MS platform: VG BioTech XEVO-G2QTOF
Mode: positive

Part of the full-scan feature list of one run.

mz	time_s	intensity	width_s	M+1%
200.166	706	1.3e2	7	-
365.148	706	1.2e2	5	-
158.116	706	3.8e2	12	-
409.164	706	2.0e2	12	-
86.079	706	1.5e2	15	-
246.114	707	1.3e2	12	-
146.982	707	4.2e2	8	-
143.124	707	2.1e2	4	-
809.531	707	1.8e2	4	-
275.134	707	1.6e2	9	-
122.922	707	1.6e2	8	-
351.199	708	3.6e2	5	-
367.181	708	3.4e2	10	-
637.396	708	3.3e2	5	-
254.147	708	2.4e2	2	-
234.966	708	2.2e2	15	-
102.091	708	1.7e2	4	-
158.154	708	1.5e2	6	-
275.120	708	1.3e2	8	-
637.419	709	4.1e2	10	-
321.134	709	1.9e2	5	-
355.416	709	1.5e2	25	-
142.095	709	1.3e2	11	-
135.081	709	2.0e2	8	-
279.097	709	1.7e2	21	-
429.226	709	1.6e2	6	-
637.406	710	4.7e2	5	-
225.166	710	3.2e2	8	-
707.380	710	3.0e2	8	-
236.141	710	2.6e2	30	-
792.562	710	2.4e2	6	-
353.211	710	2.3e2	3	-
429.004	710	1.2e2	8	-
112.086	711	3.8e2	19	-
747.401	711	3.1e2	5	-
236.967	711	2.1e2	15	-
413.180	711	1.6e2	8	-
235.173	711	1.5e2	6	-
941.597	711	1.5e2	6	-
275.090	711	1.4e2	7	-
792.574	711	2.9e2	4	-
787.472	711	2.3e2	8	-
721.501	711	1.3e2	8	-
351.195	714	3.1e2	6	30
365.159	714	2.5e2	13	-
236.146	714	3.2e2	4	-
925.639	715	4.7e2	6	-
242.283	715	2.2e2	17	-
140.106	715	1.5e2	12	-
207.155	715	1.5e2	4	-
349.190	715	1.4e2	11	-
788.474	715	1.3e2	9	-
379.152	715	1.2e2	11	-
171.146	716	4.4e2	6	-
537.868	716	2.3e2	5	-
136.022	716	1.8e2	30	-
191.960	716	1.3e2	13	-
659.457	716	1.3e2	8	-
441.252	716	1.2e2	6	-
354.411	716	4.6e2	12	-
570.348	716	3.8e2	4	-
482.293	716	3.5e2	7	-
527.320	716	3.3e2	5	-
226.183	716	2.3e2	6	-
235.183	716	2.2e2	9	-
86.080	716	1.6e2	7	-
100.075	716	1.4e2	9	-
970.655	717	4.3e2	8	-
1013.675	717	4.2e2	8	-
363.152	717	3.7e2	8	-
351.191	717	3.6e2	7	-
231.103	717	2.3e2	16	-
331.148	717	1.7e2	4	-
883.607	717	1.7e2	10	-
431.010	717	1.7e2	4	-
926.614	718	2.9e2	8	78
538.362	718	2.8e2	7	-
349.125	718	1.4e2	19	-
904.689	718	1.3e2	9	-
483.355	718	1.2e2	11	-
794.555	718	3.5e2	9	-
171.152	718	2.9e2	6	-
897.581	718	1.8e2	5	-
570.851	718	1.5e2	8	85
545.380	718	1.4e2	11	-
904.700	718	1.2e2	6	-
225.166	719	3.0e2	8	-
284.330	719	2.7e2	13	-
538.371	719	2.2e2	10	-
516.360	719	2.2e2	9	-
399.184	719	2.1e2	12	-
337.208	719	1.7e2	8	-
143.123	719	1.7e2	6	-
200.166	719	1.3e2	9	-
729.606	719	1.2e2	8	-
565.150	719	1.2e2	5	-
171.146	720	2.4e2	5	-
816.632	720	2.3e2	5	-
428.988	720	1.5e2	9	-
463.315	720	1.2e2	5	-
